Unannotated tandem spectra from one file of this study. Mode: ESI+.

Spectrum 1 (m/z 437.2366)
mz,intensity
84.9604,100
89.0605,9
102.1280,4
401.0914,5

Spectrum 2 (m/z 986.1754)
mz,intensity
84.9604,100
89.0605,9
102.1281,4
401.0908,6
785.1830,3
803.1920,12
913.2314,6

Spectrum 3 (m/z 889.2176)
mz,intensity
84.9604,100
89.0604,9
102.1282,4

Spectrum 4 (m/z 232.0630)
mz,intensity
84.9605,100
89.0605,8
102.1284,4

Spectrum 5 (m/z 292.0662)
mz,intensity
57.0706,25
89.0606,100
102.1285,41
115.0762,10
283.2664,7

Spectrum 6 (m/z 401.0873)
mz,intensity
84.9604,100

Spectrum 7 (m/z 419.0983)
mz,intensity
84.9604,100
89.0606,10
102.1285,4

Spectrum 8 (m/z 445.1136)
mz,intensity
84.9604,100
89.0606,10
102.1285,4

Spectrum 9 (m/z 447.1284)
mz,intensity
84.9605,100
89.0606,10
102.1285,4

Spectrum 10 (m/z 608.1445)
mz,intensity
84.9604,100
89.0606,10
102.1285,4

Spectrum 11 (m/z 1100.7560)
mz,intensity
80.9486,100
82.9456,20
96.9226,32
98.9199,7
106.9513,46
120.0044,3
122.9253,7
150.0149,5
216.9246,52
218.9218,12
219.0841,5
232.8985,14
352.9006,4

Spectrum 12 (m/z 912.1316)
mz,intensity
84.9604,100
102.1281,4

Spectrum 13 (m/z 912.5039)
mz,intensity
97.9698,100
115.0762,79

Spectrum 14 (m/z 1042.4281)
mz,intensity
89.0604,100
102.1283,57
115.0767,7
133.0867,35

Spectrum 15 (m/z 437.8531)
mz,intensity
84.9604,100
89.0604,7
102.1282,4

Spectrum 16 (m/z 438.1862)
mz,intensity
84.9604,100
89.0604,7
102.1282,4

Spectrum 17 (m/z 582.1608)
mz,intensity
84.9604,100
89.0604,7
102.1283,4

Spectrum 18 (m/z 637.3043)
mz,intensity
84.9604,100
89.0604,7
102.1282,4

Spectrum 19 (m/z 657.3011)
mz,intensity
84.9604,100
89.0604,7
102.1282,4

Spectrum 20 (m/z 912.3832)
mz,intensity
84.9604,100
102.1283,4

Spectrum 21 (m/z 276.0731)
mz,intensity
57.0707,3
134.0609,57
150.0563,89
151.0641,100
152.0669,6
166.0879,4

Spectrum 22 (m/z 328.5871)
mz,intensity
84.9604,100

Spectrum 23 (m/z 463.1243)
mz,intensity
84.9604,100
134.0609,26
150.0563,40
151.0641,45

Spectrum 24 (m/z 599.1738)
mz,intensity
84.9604,100

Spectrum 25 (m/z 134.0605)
mz,intensity
84.9604,100
134.0608,31

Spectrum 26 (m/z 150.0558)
mz,intensity
57.0710,3
106.0667,4
134.0608,72
150.0564,100

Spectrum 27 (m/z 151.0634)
mz,intensity
57.0710,3
106.0667,3
134.0608,64
151.0640,100

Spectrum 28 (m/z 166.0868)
mz,intensity
106.0667,3
134.0608,64
150.0564,89
151.0640,100
152.0667,4
166.0875,9

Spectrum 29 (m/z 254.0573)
mz,intensity
84.9604,100
134.0608,31
150.0564,43
151.0640,48
166.0875,4

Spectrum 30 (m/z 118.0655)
mz,intensity
84.9604,100
89.0606,6
102.1281,4
